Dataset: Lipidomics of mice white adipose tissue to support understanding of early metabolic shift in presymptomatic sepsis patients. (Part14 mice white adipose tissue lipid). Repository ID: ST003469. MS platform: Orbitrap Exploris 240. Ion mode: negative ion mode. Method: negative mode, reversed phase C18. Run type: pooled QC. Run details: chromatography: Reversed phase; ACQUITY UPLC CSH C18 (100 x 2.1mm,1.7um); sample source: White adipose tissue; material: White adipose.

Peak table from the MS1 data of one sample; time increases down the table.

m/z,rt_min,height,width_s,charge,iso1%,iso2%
585.981,1.96,1.2e6,5,1,47,87
649.942,1.96,4.7e5,3,1,39,11
589.976,1.96,3.7e5,5,-,-,-
557.060,1.97,3.5e5,2,-,-,-
300.026,1.98,1.3e6,4,-,-,-
697.973,1.98,1.0e6,5,1,44,53
683.056,1.98,9.6e5,8,-,-,-
301.023,1.98,7.0e5,4,-,-,-
683.006,1.98,4.6e5,5,-,-,-
623.109,1.98,3.7e5,8,-,-,-
685.003,1.98,3.6e5,10,-,-,-
1160.164,1.99,3.7e6,6,1,99,-
507.121,1.99,2.0e6,3,1,49,27
720.010,1.99,9.8e5,10,-,-,-
664.062,1.99,7.9e5,6,1,58,48
701.085,1.99,7.9e5,8,1,56,-
521.082,1.99,7.8e5,6,-,-,-
522.083,1.99,5.7e5,5,-,-,-
669.034,1.99,4.9e5,10,-,-,-
656.101,1.99,4.6e5,9,-,-,-
748.044,1.99,4.5e5,8,1,60,78
695.109,1.99,4.4e5,10,-,-,-
523.082,1.99,4.1e5,3,-,-,-
1141.240,2.00,3.0e6,5,1,109,107
561.131,2.00,2.7e6,6,1,57,31
695.976,2.00,8.1e5,5,1,41,-
730.039,2.00,7.2e5,10,1,49,44
317.072,2.00,6.4e5,5,-,-,-
719.090,2.00,5.8e5,6,-,-,-
696.110,2.00,4.5e5,5,1,58,-
502.859,2.00,4.1e5,7,-,-,-
615.118,2.00,3.8e5,8,-,-,-
571.111,2.01,3.6e6,8,1,49,67
663.994,2.01,2.7e6,10,-,-,-
298.046,2.01,2.6e6,4,-,-,-
607.136,2.01,2.5e6,5,1,58,32
299.043,2.01,1.7e6,4,1,14,-
285.065,2.01,1.3e6,4,-,-,-
635.059,2.01,1.3e6,4,1,54,-
431.032,2.01,1.2e6,4,1,35,23
1122.191,2.01,8.9e5,6,1,82,-
243.053,2.01,8.5e5,4,-,-,-
675.025,2.01,7.7e5,10,1,35,-
560.134,2.01,6.0e5,5,-,-,-
227.022,2.01,4.9e5,5,-,-,-
357.014,2.01,4.9e5,7,-,-,-
288.936,2.01,4.3e5,21,-,-,-
315.057,2.01,4.2e5,6,-,-,-
434.871,2.01,3.7e5,10,-,-,-
1127.264,2.01,3.6e5,6,1,65,-
626.105,2.01,3.6e5,7,-,-,-
449.061,2.01,3.5e5,7,-,-,-
248.900,2.01,3.4e5,6,-,-,-
203.087,2.02,2.1e6,6,-,-,-
480.309,2.02,1.9e6,4,1,32,-
655.101,2.02,1.3e6,10,-,-,-
359.083,2.02,1.2e6,5,-,-,-
606.140,2.02,5.7e5,6,-,-,-
201.071,2.02,5.4e5,5,-,-,-
658.004,2.02,4.6e5,10,-,-,-
625.105,2.02,4.6e5,10,-,-,-
738.015,2.02,3.4e5,9,-,-,-
684.052,2.02,3.4e5,5,-,-,-
327.233,2.03,9.8e5,3,-,-,-
203.074,2.03,6.3e5,7,-,-,-
810.015,2.03,4.6e5,6,-,-,-
447.064,2.04,1.6e6,7,1,42,-
889.368,2.04,5.7e5,4,-,-,-
618.057,2.04,3.6e5,6,-,-,-
433.011,2.05,1.0e6,3,1,32,18
649.089,2.05,9.0e5,5,-,-,-
454.134,2.05,7.3e5,3,-,-,-
693.134,2.05,4.5e5,6,-,-,-
852.231,2.05,3.5e5,3,-,-,-
727.104,2.06,1.6e6,5,1,62,34
451.022,2.06,9.2e5,4,-,-,-
833.306,2.06,4.0e5,3,1,49,-
505.052,2.06,3.9e5,4,-,-,-
492.108,2.06,3.9e5,2,-,-,-
712.028,2.08,1.2e6,6,1,54,48
722.008,2.08,7.3e5,10,1,45,-
668.032,2.08,7.0e5,10,-,-,-
678.062,2.08,3.9e5,6,-,-,-
701.999,2.09,1.5e6,5,1,61,86
683.079,2.09,1.0e6,4,1,69,46
721.011,2.09,5.0e5,10,-,-,-
1202.164,2.09,4.3e5,4,1,119,-
664.995,2.10,9.6e5,10,-,-,-
637.052,2.11,7.3e5,4,-,-,-
1050.169,2.11,6.1e5,3,1,82,68
585.981,2.11,4.5e5,3,-,-,-
587.978,2.11,3.8e5,3,-,-,-
577.084,2.12,1.4e6,3,1,44,-
596.009,2.12,8.3e5,3,1,45,70
606.038,2.12,5.9e5,3,1,57,-
497.092,2.12,5.1e5,5,1,43,65
655.977,2.12,3.6e5,4,1,51,-
785.092,2.13,5.2e5,3,1,58,50
456.131,2.14,3.0e6,3,1,19,16
206.973,2.14,2.9e6,12,1,5,-
